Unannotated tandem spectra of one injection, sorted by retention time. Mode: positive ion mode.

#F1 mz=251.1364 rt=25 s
251.136 -> 100; 136.061 -> 80; 232.930 -> 7; 168.968 -> 6
192.062 -> 6

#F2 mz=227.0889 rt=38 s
227.088 -> 100; 196.107 -> 14; 55.018 -> 11; 130.050 -> 9
110.060 -> 7; 109.941 -> 6

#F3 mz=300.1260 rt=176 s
300.125 -> 100; 178.017 -> 46; 206.928 -> 9; 177.054 -> 7
50.977 -> 5

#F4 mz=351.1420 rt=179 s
351.141 -> 100; 104.107 -> 15; 90.977 -> 14; 184.073 -> 10
86.096 -> 8; 139.908 -> 7; 348.251 -> 7; 124.992 -> 7
232.926 -> 7; 330.115 -> 7; 152.040 -> 6; 65.909 -> 5
65.086 -> 5

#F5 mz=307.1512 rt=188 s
307.151 -> 100; 263.125 -> 7; 289.141 -> 6; 86.097 -> 6
126.128 -> 6; 104.106 -> 4; 162.022 -> 4; 296.151 -> 3
81.983 -> 3

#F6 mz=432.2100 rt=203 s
432.207 -> 100; 100.003 -> 10; 73.077 -> 9; 62.012 -> 8

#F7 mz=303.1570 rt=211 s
303.156 -> 100; 109.065 -> 11; 285.109 -> 8; 281.193 -> 8

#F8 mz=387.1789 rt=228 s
387.177 -> 100; 107.049 -> 16; 81.070 -> 12; 163.076 -> 11
133.065 -> 9; 117.070 -> 8; 105.069 -> 8; 71.050 -> 8
205.084 -> 8; 189.091 -> 7; 161.096 -> 7; 173.096 -> 7
135.080 -> 7; 152.973 -> 7; 145.064 -> 7; 183.080 -> 7
67.054 -> 6; 119.049 -> 6; 83.118 -> 6; 225.811 -> 6
54.903 -> 5

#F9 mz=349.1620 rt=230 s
349.161 -> 100; 104.107 -> 9; 109.065 -> 8; 312.035 -> 7
200.149 -> 7; 81.070 -> 7; 111.081 -> 6

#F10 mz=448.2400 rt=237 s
448.242 -> 100; 81.070 -> 13; 184.074 -> 9; 231.749 -> 8
297.721 -> 7; 309.694 -> 7; 199.214 -> 7; 64.952 -> 7
136.070 -> 7; 105.070 -> 6

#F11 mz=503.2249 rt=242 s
503.225 -> 100; 184.073 -> 25; 104.107 -> 12; 435.784 -> 10
241.131 -> 8

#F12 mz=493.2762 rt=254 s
493.279 -> 100; 184.074 -> 12; 188.793 -> 7; 104.107 -> 6
62.061 -> 6

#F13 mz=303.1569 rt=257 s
303.156 -> 100; 159.065 -> 16; 225.957 -> 9; 57.034 -> 7
64.889 -> 6; 55.029 -> 6; 70.977 -> 6; 51.924 -> 6

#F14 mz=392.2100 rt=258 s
392.214 -> 100; 79.054 -> 13; 149.161 -> 9; 95.916 -> 9
57.082 -> 8

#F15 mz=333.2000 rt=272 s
333.204 -> 100; 119.085 -> 14; 143.085 -> 14; 107.049 -> 14
315.194 -> 14; 105.070 -> 14; 109.065 -> 13; 93.070 -> 13
147.080 -> 12; 247.074 -> 11; 66.938 -> 10; 50.984 -> 9

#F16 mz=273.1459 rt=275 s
273.146 -> 100; 84.960 -> 15; 232.928 -> 15; 131.086 -> 11
91.054 -> 11; 121.101 -> 9; 199.111 -> 9; 145.101 -> 8
127.827 -> 7; 188.838 -> 7

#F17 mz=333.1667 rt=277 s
333.167 -> 100; 315.194 -> 5; 181.086 -> 4; 81.070 -> 4
99.044 -> 3; 105.070 -> 3; 173.096 -> 3; 137.096 -> 2
82.013 -> 2

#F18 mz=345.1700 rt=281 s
345.167 -> 100; 327.156 -> 44; 232.928 -> 26; 253.761 -> 7
119.086 -> 6

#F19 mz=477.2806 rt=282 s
477.280 -> 100; 184.072 -> 6; 108.133 -> 3; 470.191 -> 3
117.017 -> 2

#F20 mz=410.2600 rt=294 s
410.261 -> 100; 67.054 -> 12; 285.731 -> 7; 107.049 -> 6
151.112 -> 6; 73.028 -> 5; 88.111 -> 5

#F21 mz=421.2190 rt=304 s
128.063 -> 100; 229.641 -> 58; 66.736 -> 57; 69.861 -> 52
68.168 -> 48; 63.305 -> 45

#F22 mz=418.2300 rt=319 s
418.226 -> 100; 119.086 -> 12; 91.054 -> 11; 143.085 -> 10
79.054 -> 10; 276.334 -> 10; 105.070 -> 9; 81.070 -> 8
282.904 -> 8; 109.065 -> 8; 380.273 -> 8; 96.876 -> 7
174.007 -> 7; 129.070 -> 7; 121.924 -> 7; 54.011 -> 7
55.055 -> 6

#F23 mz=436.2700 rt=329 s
436.272 -> 100; 184.072 -> 19; 387.203 -> 5; 172.962 -> 5

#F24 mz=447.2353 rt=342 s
184.073 -> 100; 429.223 -> 24; 86.096 -> 15; 138.941 -> 14

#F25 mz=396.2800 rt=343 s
396.279 -> 100; 91.054 -> 3; 336.289 -> 2; 360.000 -> 2
348.307 -> 2; 166.144 -> 2; 133.101 -> 2; 211.259 -> 2
123.130 -> 2

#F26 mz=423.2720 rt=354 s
423.272 -> 100; 184.073 -> 13; 269.137 -> 3; 179.145 -> 3
282.291 -> 2

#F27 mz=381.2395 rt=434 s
381.239 -> 100; 184.072 -> 4; 81.070 -> 4; 95.085 -> 4
69.070 -> 3; 274.156 -> 3; 57.070 -> 2

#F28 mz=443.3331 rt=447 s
443.333 -> 100; 184.072 -> 51; 86.096 -> 30; 323.185 -> 9
93.916 -> 6

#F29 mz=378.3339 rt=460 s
378.334 -> 100; 283.194 -> 2; 81.070 -> 1; 149.884 -> 1
84.960 -> 1

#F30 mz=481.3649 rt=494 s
481.363 -> 100; 85.029 -> 13; 143.070 -> 11; 95.086 -> 10
69.070 -> 8; 449.658 -> 7; 89.102 -> 7; 71.987 -> 6
81.070 -> 6; 53.013 -> 5; 57.991 -> 5

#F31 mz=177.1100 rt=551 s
177.114 -> 100; 88.021 -> 12; 136.086 -> 10; 153.938 -> 10
89.060 -> 9; 150.102 -> 8; 135.055 -> 6; 141.842 -> 5
63.891 -> 5

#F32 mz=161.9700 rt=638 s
72.011 -> 100; 77.103 -> 84

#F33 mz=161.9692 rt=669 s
68.982 -> 100; 132.007 -> 100; 56.012 -> 85; 56.912 -> 85

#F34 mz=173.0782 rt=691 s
173.078 -> 100; 92.870 -> 5; 56.040 -> 4; 53.982 -> 4

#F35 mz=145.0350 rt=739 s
122.019 -> 100; 121.966 -> 47; 84.960 -> 12; 62.929 -> 8
103.955 -> 6; 97.007 -> 5; 145.035 -> 3; 104.009 -> 3

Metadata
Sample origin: Mus musculus
MS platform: Q Exactive
Preparation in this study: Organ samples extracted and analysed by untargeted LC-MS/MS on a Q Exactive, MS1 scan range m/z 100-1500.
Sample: sex: female
Study: ABX 3D Mouse Plates 22-28
Accession: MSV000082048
